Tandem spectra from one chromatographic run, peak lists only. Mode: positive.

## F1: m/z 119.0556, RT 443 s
68.8940 73
85.0587 100
92.0490 57
93.0476 63
93.0629 97
110.0803 78
115.9869 37

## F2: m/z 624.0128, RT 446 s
274.9358 3
289.9375 3
333.9615 3
351.9691 3
393.9675 5
413.9824 4
455.9930 5
457.9805 3
475.9953 6
477.9877 10
478.9877 3
539.9997 17
558.0159 5
622.0289 100

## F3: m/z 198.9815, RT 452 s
98.9733 100
116.9732 19
116.9874 23
119.0503 13
120.9784 18
126.9674 16
134.9579 17
136.9555 17
146.9478 14
152.9698 18
167.0508 15
184.1157 15
190.9288 16
193.0007 16

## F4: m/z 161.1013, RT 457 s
53.0012 12
98.9788 11
118.9638 10
119.0557 16
128.0613 14
128.9743 19
131.0627 33
132.0686 100
133.0697 18
136.9883 15
145.0774 55
146.0882 9
147.0922 15
147.1079 16

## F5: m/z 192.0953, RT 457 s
50.9055 25
93.9111 30
106.0631 53
107.0366 29
108.0787 28
108.9835 26
114.9531 27
130.1605 30
134.0598 50
149.0830 57
150.0922 100
152.1497 25
152.9209 29
174.0962 57

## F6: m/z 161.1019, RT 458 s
94.8907 20
104.0496 22
105.0501 21
113.0461 17
119.0623 30
120.0768 18
126.1621 19
131.0591 48
132.0685 100
133.0763 20
145.0764 37
146.0845 24
147.0926 22
159.0928 20

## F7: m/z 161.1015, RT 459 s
76.8709 11
95.8656 11
98.9769 11
104.0499 10
119.0560 13
131.0619 32
131.8286 10
131.9793 10
132.0685 100
133.1149 12
139.0674 10
145.0757 48
146.0787 28
148.1024 12

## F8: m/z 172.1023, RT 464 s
51.0075 8
80.9156 7
104.0413 6
119.0602 11
128.9626 6
130.8871 6
131.0601 28
131.9311 6
132.0696 100
133.0778 5
145.0737 13
147.0971 7
155.0030 5
158.0844 10

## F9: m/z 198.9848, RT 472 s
92.9901 11
98.9752 100
99.9723 11
109.9821 14
116.9872 15
126.9721 11
144.9681 14
152.9638 14
157.9694 12
157.9984 12
170.0767 13
175.0451 14
185.1344 12
195.0255 14

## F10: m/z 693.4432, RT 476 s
104.9881 78
126.0571 70
155.0059 68
223.9578 68
237.0363 72
295.9768 75
310.1698 73
325.1324 72
343.1281 100
344.1613 71
357.0801 72
428.2640 77
499.2886 70
546.7279 82

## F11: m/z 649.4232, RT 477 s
100.0759 72
115.0978 82
136.0982 72
265.9064 72
269.9230 74
273.2559 82
307.0924 88
308.8967 74
310.0266 100
452.1739 86
519.0499 85
530.3419 77
560.9788 79
646.8760 79

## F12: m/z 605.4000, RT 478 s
106.8514 100
206.0726 98
223.1019 92
267.0361 87
294.0099 72
331.0725 75
393.1783 75
393.2335 80
393.9002 80
432.2781 84
450.8936 72
484.9919 79
522.2308 75
532.7949 77

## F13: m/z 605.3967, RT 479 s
177.0187 100
181.0471 73
240.9674 71
262.9764 81
282.8918 98
336.9380 80
344.1451 73
355.0502 83
358.0240 85
368.1257 83
380.9484 85
393.2608 76
526.7664 85
556.2689 95

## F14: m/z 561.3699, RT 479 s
163.0043 92
184.9802 82
204.9065 81
264.8566 78
264.9926 73
273.9333 89
282.3001 78
292.9638 68
356.9449 71
398.8885 100
413.1366 73
416.0033 86
483.5824 71
542.2272 71

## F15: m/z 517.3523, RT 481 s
104.9928 100
105.0132 76
187.0016 91
208.0322 61
268.9995 100
322.9450 59
324.0108 67
379.2112 63
383.2959 63
384.8353 58
388.8599 58
419.2417 58
483.0505 65
515.6160 70

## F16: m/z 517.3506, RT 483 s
104.9909 48
166.1165 50
169.0176 40
176.0305 36
186.9986 100
201.0166 43
243.9895 37
266.9188 41
270.9691 48
273.8838 42
320.1531 49
376.9919 36
428.4904 39
433.1297 38

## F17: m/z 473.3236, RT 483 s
147.0937 74
159.0149 84
185.0075 79
206.0780 93
251.0419 95
258.1230 77
266.9968 75
267.1462 82
272.9795 74
296.7163 91
299.1808 100
302.9245 74
309.1550 75
380.4206 79

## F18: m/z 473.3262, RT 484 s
147.0850 94
162.9431 96
272.9660 94
288.8965 92
329.1243 98
331.0246 86
342.0965 86
343.0682 94
367.1337 92
369.1521 92
370.1232 98
376.3237 100
431.7396 94
442.1271 86

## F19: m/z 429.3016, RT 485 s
104.9871 100
105.0110 49
149.0595 73
154.9335 52
161.0295 49
173.0351 55
182.9864 49
262.9677 55
262.9892 75
298.0908 62
336.8312 56
351.0325 58
389.1495 64
409.1557 52

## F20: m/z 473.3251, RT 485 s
147.0895 93
181.0841 67
223.2020 76
239.9584 100
289.1429 81
297.0651 72
309.1298 69
315.0986 86
318.2055 69
332.0743 76
334.9142 93
341.1992 67
428.9670 74
441.8800 90

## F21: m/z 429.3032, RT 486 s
89.9432 40
104.9921 100
128.0024 44
181.0362 42
206.9408 44
259.0853 39
266.9139 46
271.1785 54
319.1041 39
321.9951 41
336.7952 43
344.2222 40
351.1337 40
384.1411 46

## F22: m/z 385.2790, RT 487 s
140.9899 37
179.1122 39
218.8300 48
220.1203 42
222.9618 38
227.0154 100
238.0803 36
255.0603 71
265.0505 65
290.9451 38
301.0271 38
304.9662 39
362.1859 41
368.0718 43

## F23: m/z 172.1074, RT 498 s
64.9748 5
119.0636 6
128.9492 6
131.0603 22
131.1718 5
132.0136 5
132.0691 100
133.0698 5
141.0254 5
145.0328 5
145.0775 9
146.0846 10
158.0834 5
165.8936 6

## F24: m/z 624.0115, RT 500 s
130.9009 3
226.9887 3
349.9909 3
351.9611 3
352.0307 3
393.9647 3
413.9744 5
456.0016 3
457.9880 3
475.9930 7
477.9931 4
540.0101 12
558.0109 3
622.0297 100

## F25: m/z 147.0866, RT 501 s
59.9491 1
67.8841 1
71.9462 1
88.0875 1
92.0486 3
104.0492 3
107.0547 1
119.0598 12
120.0618 4
131.0607 44
132.0681 100
132.9610 1
132.9862 1
133.0721 11

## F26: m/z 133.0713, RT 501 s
92.0487 100
93.0556 33
94.0940 26
106.0652 18
118.0482 43
131.0579 74

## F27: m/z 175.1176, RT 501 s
46.9959 2
55.9007 2
72.8821 2
104.0486 2
118.0466 3
119.0600 3
119.9654 3
131.0609 32
132.0680 100
133.0728 11
145.0770 21
146.0818 7
157.0782 2
159.0913 4

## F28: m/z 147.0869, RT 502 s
52.9359 1
92.0477 2
104.0499 3
119.0588 11
131.0609 29
132.0430 1
132.0682 100
133.0720 7
145.0745 1

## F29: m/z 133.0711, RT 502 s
87.9457 46
90.9020 57
92.0490 100
93.0491 52
100.9589 54
101.1308 64
104.0491 66
105.0540 22
118.0532 51
121.9184 41
131.0570 45
131.0768 61

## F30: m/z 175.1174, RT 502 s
97.9662 2
98.9845 2
99.9464 2
104.0497 3
111.9617 2
119.0652 7
131.0598 26
132.0681 100
133.0732 6
134.9530 3
145.0773 14
146.0779 6
158.0846 3
161.1105 2

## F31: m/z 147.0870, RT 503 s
55.0328 1
55.0727 1
104.0482 3
105.0525 1
119.0598 12
120.0578 1
130.8737 1
131.0613 54
131.8757 2
132.0692 100
133.0723 10
145.0781 2

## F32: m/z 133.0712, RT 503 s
91.0349 34
92.0488 100
93.0573 35
97.0081 30
104.0465 34
105.0561 34
106.0593 24
118.0541 27
119.0569 21
120.8516 25
131.0608 60

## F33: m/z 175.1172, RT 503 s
63.9832 2
91.0481 3
93.0573 3
104.0501 6
118.0500 3
119.0605 8
131.0609 21
132.0691 100
133.0728 9
145.0774 18
146.0856 6
159.0917 3
160.0964 3
170.1027 3

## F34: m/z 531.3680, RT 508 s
104.9933 96
186.9957 94
190.9212 79
227.0523 77
229.1457 85
292.8050 100
317.0023 77
350.8930 85
355.1411 77
357.1602 83
366.0122 83
371.1662 85
371.1969 87
440.4707 91

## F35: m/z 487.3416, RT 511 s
144.9801 73
182.9088 100
186.9843 76
240.9241 67
266.9448 96
357.1553 78
367.1800 89
383.1407 67
447.1807 65
465.1113 78
466.0607 76
475.0622 91
476.0581 71
483.6872 85

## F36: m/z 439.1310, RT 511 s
104.9889 8
159.0476 7
174.9268 9
211.0896 7
255.0778 8
304.1718 8
324.9210 9
342.0860 7
354.8328 7
357.1465 100
358.1512 22
359.1420 10
375.1579 15
376.1507 9

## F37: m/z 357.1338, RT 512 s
133.0763 20
183.1023 18
184.9773 23
209.0172 21
213.0133 20
215.0895 21
223.9933 19
227.0276 100
229.0256 24
237.0169 28
254.0241 19
266.0453 19
277.8271 24
355.1159 37

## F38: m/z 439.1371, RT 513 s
144.9921 14
147.0949 12
231.0876 11
248.0381 12
262.1031 11
271.1296 11
316.9483 12
341.1928 14
355.1138 11
357.1515 100
358.1512 19
364.1075 11
375.1563 12
376.2240 12

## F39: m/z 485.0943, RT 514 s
102.9712 71
123.0786 81
133.0760 74
147.0864 77
183.0327 96
224.0742 86
225.0490 71
252.0255 73
266.2243 73
301.0537 100
327.0899 80
359.2180 77
465.0688 73
483.3422 74

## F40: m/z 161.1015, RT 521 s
92.0508 13
97.0020 12
98.9765 14
100.9689 10
103.0517 10
118.0606 10
119.0654 12
119.0827 17
121.0807 8
131.0633 32
132.0678 100
133.0674 37
145.0812 55
146.0857 38

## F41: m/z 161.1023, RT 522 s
45.0744 11
103.9926 10
105.0559 10
118.0476 11
119.0595 23
129.9604 10
131.0616 24
132.0687 100
133.0734 25
140.8693 11
141.0960 11
145.0761 50
146.0813 32
147.0812 19

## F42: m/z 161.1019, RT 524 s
63.9401 15
91.0575 12
92.0470 25
104.0434 12
106.0653 13
119.0566 23
119.0828 11
131.0589 43
132.0679 100
139.8399 12
145.0761 24
146.0874 25
159.0975 15
161.1050 86

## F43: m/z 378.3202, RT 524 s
104.9949 85
130.8780 79
171.0842 72
184.8934 100
187.0032 100
214.9555 85
223.0925 64
237.0565 81
275.1289 72
293.9888 91
299.1737 70
309.3330 64
334.2963 92
360.1149 66

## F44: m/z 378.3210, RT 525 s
105.0092 77
147.0876 59
196.1378 72
197.0440 67
198.9047 74
213.0181 64
216.0356 100
227.0544 56
247.1681 56
252.0188 49
253.2166 92
268.8096 84
335.1623 67
376.2623 49

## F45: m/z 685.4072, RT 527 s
269.0161 74
278.9886 83
308.8194 77
357.1390 100
393.1739 75
412.8818 97
419.8652 80
472.9320 91
513.1404 75
554.3286 69
587.7556 88
609.2529 74
669.4597 72
670.8393 78

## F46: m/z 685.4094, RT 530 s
165.0162 73
240.1469 97
255.0301 73
286.9634 75
301.0343 85
329.0094 98
345.0014 87
355.1663 85
357.1620 93
427.2235 77
562.5430 100
607.1344 77
641.3239 82
665.4730 75

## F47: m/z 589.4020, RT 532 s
184.9746 13
246.9305 12
262.9831 12
295.1938 13
342.8695 19
342.9064 13
344.9884 13
370.0087 13
436.0728 13
442.1734 14
533.2300 15
567.2267 13
569.2410 12
587.5487 100

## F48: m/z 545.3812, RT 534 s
104.9907 68
217.0712 78
237.9175 83
244.9588 65
323.1555 72
345.8508 68
364.9611 100
384.7919 90
390.9878 70
394.9732 65
416.0586 65
458.3419 85
469.0083 70
493.9875 67

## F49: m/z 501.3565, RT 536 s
104.9939 100
128.9469 54
133.0758 50
147.0972 47
170.9672 50
175.0423 56
184.8813 84
186.8942 50
187.0141 48
198.9944 44
230.8668 60
268.9987 45
423.2782 45
454.1458 50

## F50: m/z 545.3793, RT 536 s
141.1269 88
141.9952 100
175.0345 100
184.8881 98
228.9762 69
287.0069 88
293.9969 92
319.9715 75
371.1456 73
407.0995 86
422.7956 78
497.3085 75
503.3221 76
543.3941 92

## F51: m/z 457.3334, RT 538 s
119.0830 51
129.9887 100
168.9998 61
175.1215 56
184.8912 65
187.0017 73
202.0331 53
211.9927 61
331.8906 52
375.1372 58
376.0737 52
376.3206 58
381.1542 60
441.4258 51

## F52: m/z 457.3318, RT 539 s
76.1091 51
104.9910 53
118.9897 56
128.9494 67
129.9846 100
147.0878 51
154.9439 43
186.9931 49
232.9659 55
312.1028 53
317.1610 44
337.1097 47
383.1408 51
446.3782 48

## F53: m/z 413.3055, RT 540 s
128.9584 66
180.9804 61
184.8938 62
214.1344 80
246.9559 72
255.0599 72
257.0540 97
271.0938 59
290.9524 66
315.1208 62
371.1660 100
372.1928 77
411.1703 61
411.3321 70

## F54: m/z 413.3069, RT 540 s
117.0689 44
151.9851 46
162.0510 88
167.0096 39
189.0128 43
255.0644 100
257.0601 48
276.8304 40
284.2780 55
375.2024 56
395.8200 47
396.4098 44
405.1240 58
405.6645 41

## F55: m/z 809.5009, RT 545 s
58.0520 11
132.0800 10
133.0760 10
146.9826 11
147.0919 100
148.1267 9
212.0038 11
294.0473 9
336.2085 9
391.0242 10
480.8751 10
532.9691 9
627.3359 10
703.1113 10

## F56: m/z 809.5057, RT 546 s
72.0376 7
104.9890 6
129.9858 7
131.0604 7
146.9794 12
147.0932 100
148.0920 13
212.0039 7
268.9908 14
293.9906 8
301.2038 12
436.8673 9
474.3653 7
807.1450 7

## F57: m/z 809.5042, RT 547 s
132.0755 7
137.0604 7
147.0930 100
148.0976 26
149.0892 7
187.0008 7
211.9852 8
228.9817 7
269.0078 13
293.9915 8
318.9734 7
383.2227 7
438.8145 8
789.0275 9

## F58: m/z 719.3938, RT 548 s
104.9972 57
228.9882 49
269.0033 49
270.0075 46
310.8951 57
337.0144 51
392.9962 48
441.2362 100
442.1276 54
453.9044 50
474.1781 48
493.9485 58
551.3314 70
552.3030 54

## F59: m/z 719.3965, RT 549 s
119.9657 54
129.9902 57
163.0324 63
222.9801 55
228.9824 82
229.0278 100
268.9918 61
368.8627 70
371.2009 58
392.9781 80
418.0055 55
575.1547 70
639.0301 55
655.7980 58

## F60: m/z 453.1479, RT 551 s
184.8934 7
229.1334 7
231.9561 7
250.8744 9
269.0204 11
303.9742 8
311.0637 8
321.3108 7
332.8984 7
371.1641 100
372.1700 19
373.1563 8
373.1872 10
389.1820 7

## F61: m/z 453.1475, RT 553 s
135.0841 9
152.9677 10
175.1139 8
180.9482 9
184.8931 8
194.8732 9
226.8813 9
239.0239 8
250.2610 13
250.8912 9
263.9678 11
266.9324 9
371.1649 100
373.1557 16

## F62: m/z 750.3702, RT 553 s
104.9972 17
188.0004 20
262.9672 16
268.9946 25
339.0426 17
345.9077 18
381.1937 16
587.5058 16
635.9128 18
682.9733 17
709.3785 100
710.3804 67
711.3922 82
712.3784 25

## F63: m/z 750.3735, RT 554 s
175.0399 15
227.1947 29
263.0861 15
268.9958 15
269.9914 15
322.9240 14
325.9937 15
371.1718 17
431.0222 15
501.0457 20
709.3788 100
710.3973 70
711.3875 60
712.3698 25

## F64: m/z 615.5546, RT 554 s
104.9970 23
186.9989 19
266.8897 34
268.9273 18
269.0016 19
286.9500 16
331.8797 17
351.1342 17
358.2386 19
371.1572 100
373.1819 16
439.1600 18
453.1715 24
504.3316 16

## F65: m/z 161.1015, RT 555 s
65.9888 10
104.0496 9
118.0522 7
120.0789 11
131.0589 15
131.9813 7
132.0690 100
132.9819 5
133.0759 8
144.0764 9
145.0761 40
146.0875 29
147.0973 8
159.0927 7

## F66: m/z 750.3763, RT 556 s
175.0425 10
187.0204 11
447.8623 12
490.9500 11
506.1955 11
592.9934 10
642.3568 10
669.5114 10
693.3390 19
709.3760 100
710.3887 43
711.3801 48
711.4620 11
712.3813 24

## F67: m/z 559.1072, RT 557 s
129.9902 100
186.9872 54
197.9330 57
221.1427 48
228.9732 64
228.9917 87
247.9068 51
248.9505 63
282.9455 57
287.0108 46
299.0749 45
395.3261 52
479.9075 46
515.0165 48

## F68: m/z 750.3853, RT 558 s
229.2174 10
401.0920 11
429.2527 10
524.2366 10
559.1091 12
603.9443 12
643.7388 10
693.3547 11
709.3801 100
709.5167 11
710.3774 62
711.3795 59
712.3809 35
713.4047 17

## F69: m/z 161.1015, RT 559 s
61.9866 12
71.0249 13
106.9974 11
118.0587 11
119.0613 19
131.0613 49
131.8332 8
132.0673 100
133.0749 12
145.0785 32
145.1074 11
146.0873 52
147.1022 11
147.1649 11

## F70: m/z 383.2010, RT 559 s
54.9016 11
91.9918 11
124.9988 14
184.8802 11
221.0954 13
237.0189 12
239.0253 14
255.0600 16
266.0782 11
270.0895 11
278.1491 11
301.2125 100
302.2196 11
341.1305 12

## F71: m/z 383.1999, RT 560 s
104.9886 11
147.0997 10
159.0927 10
183.1106 11
213.0124 10
229.0269 11
230.0283 11
239.0087 10
256.0588 10
256.8466 11
257.0523 13
265.0410 10
301.2139 100
302.2112 26

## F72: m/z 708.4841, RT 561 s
383.1311 17
439.2079 19
495.2661 82
496.2672 56
551.3278 91
552.3331 24
553.3513 27
607.3918 100
608.3957 73
609.4084 18
663.4446 80
664.4623 51
665.4883 23
706.4995 24

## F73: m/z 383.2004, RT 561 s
104.9889 22
128.8522 9
128.9606 11
155.9580 9
184.8992 10
221.0126 9
225.0038 9
235.0374 15
236.0446 8
257.0525 10
258.0572 9
301.2126 100
302.2014 15
302.2232 20

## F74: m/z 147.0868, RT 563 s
55.0756 1
81.0714 1
92.0484 5
100.9051 1
104.0527 3
104.8483 1
106.0696 1
109.0539 1
119.0598 11
131.0607 46
131.9793 1
132.0136 1
132.0683 100
133.0714 11

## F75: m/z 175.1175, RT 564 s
54.9134 3
65.0502 3
105.0602 3
113.1412 3
119.0604 5
120.0745 3
130.1714 3
131.0607 33
132.0692 100
132.1010 2
133.0724 10
145.0793 9
146.0872 4
159.0899 3

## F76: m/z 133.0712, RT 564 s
55.9558 29
63.0954 39
80.0201 53
92.0505 100
93.0559 67
118.0479 43
131.0599 64

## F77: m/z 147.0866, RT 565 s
48.9327 1
71.0234 1
72.0579 1
83.0351 1
92.0459 3
104.0483 2
106.0657 1
119.0246 1
119.0605 15
130.8716 2
131.0612 42
132.0687 100
133.0736 7
145.0765 2

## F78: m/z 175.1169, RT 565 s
101.0072 4
109.0064 3
119.0630 7
120.0626 3
128.9834 4
131.0598 34
132.0693 100
133.0713 14
135.1004 3
145.0777 17
146.0877 18
158.0896 6
159.0923 3
161.9957 3

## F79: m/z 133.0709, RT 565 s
74.9822 35
91.0350 24
92.0497 100
93.0555 37
104.0518 31
104.1228 44
107.0778 42
118.0489 78
121.0946 39
131.0701 52

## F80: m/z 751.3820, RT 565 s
269.0062 13
371.1544 11
507.2664 13
618.4579 10
655.3763 12
673.1968 11
695.3316 12
709.3838 100
710.3836 75
710.5286 13
711.3891 89
712.1210 11
712.3770 39
713.3624 13

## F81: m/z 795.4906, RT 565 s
133.0763 100
134.0830 15
228.9830 11
282.9459 10
285.1411 11
294.9897 11
307.8564 11
455.9119 11
514.8367 12
535.2126 10
569.3756 11
601.8798 10
711.3586 11
788.0064 11

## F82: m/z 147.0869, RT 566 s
67.0801 1
72.0646 1
90.9648 1
100.9632 1
104.0510 3
107.8612 1
118.0562 1
119.0600 9
120.0334 1
131.0606 37
132.0692 100
133.0721 8
133.8849 1
144.8153 1

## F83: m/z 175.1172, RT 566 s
97.0572 3
104.0493 4
119.0588 15
119.0810 3
123.1406 4
131.0610 24
132.0684 100
133.0714 15
145.0767 15
146.0821 6
158.0832 3
160.1046 4
161.1010 3
173.1026 6

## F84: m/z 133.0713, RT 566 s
54.0372 36
78.0473 43
83.0351 55
86.0116 38
92.0472 100
92.1217 27
93.0523 47
104.0498 56
118.0512 84
120.0792 51
131.0576 45

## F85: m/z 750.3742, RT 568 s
173.0226 7
186.9845 8
211.9925 7
357.1781 8
387.1371 8
434.9198 8
610.1374 7
708.7621 8
709.3823 100
709.5380 9
710.3778 50
711.3820 62
712.3863 34
713.3670 11

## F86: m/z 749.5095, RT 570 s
175.0426 11
184.8911 15
228.9886 18
253.9834 11
284.8654 11
395.9827 10
656.4041 10
709.3779 100
709.5008 11
710.3881 44
710.5567 10
711.3802 51
712.3657 25
713.3898 14

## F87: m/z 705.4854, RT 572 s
187.0021 16
249.9996 17
268.9980 17
440.2343 17
462.8456 12
495.2638 65
496.2521 14
551.3256 100
551.4036 22
552.3299 32
607.3887 94
608.4107 42
663.4564 98
664.4457 34

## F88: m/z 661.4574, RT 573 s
104.9936 49
147.0876 55
186.9924 58
224.9946 51
227.1984 56
246.9525 56
359.3495 57
439.1919 100
464.7509 48
495.2708 60
515.8466 51
551.3275 67
552.3254 48
655.9194 48

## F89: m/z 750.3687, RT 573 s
174.1412 10
265.1834 8
422.8817 10
473.2390 8
501.0007 9
615.5814 8
693.3325 9
693.4155 8
709.3788 100
710.3871 53
710.5280 9
711.3865 38
711.5003 12
712.3735 38

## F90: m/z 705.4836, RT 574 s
307.1180 11
439.2025 12
495.2736 100
496.2774 18
506.3473 12
551.3292 79
552.3303 21
553.3112 13
565.1157 11
607.3919 100
608.4016 47
663.4510 83
664.4646 19
665.4629 16

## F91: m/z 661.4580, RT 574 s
176.1255 49
228.9885 75
250.9877 48
254.9952 45
269.0045 61
353.8783 50
381.3044 45
401.9006 53
439.2072 100
495.2669 79
496.2644 64
498.1297 51
552.3750 51
607.3938 80

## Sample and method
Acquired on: impact
Run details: material: sea spray aerosol; method: injection 10 uL; extract: aerosol headspace collection
Project: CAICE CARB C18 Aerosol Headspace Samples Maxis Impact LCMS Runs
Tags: CAICE
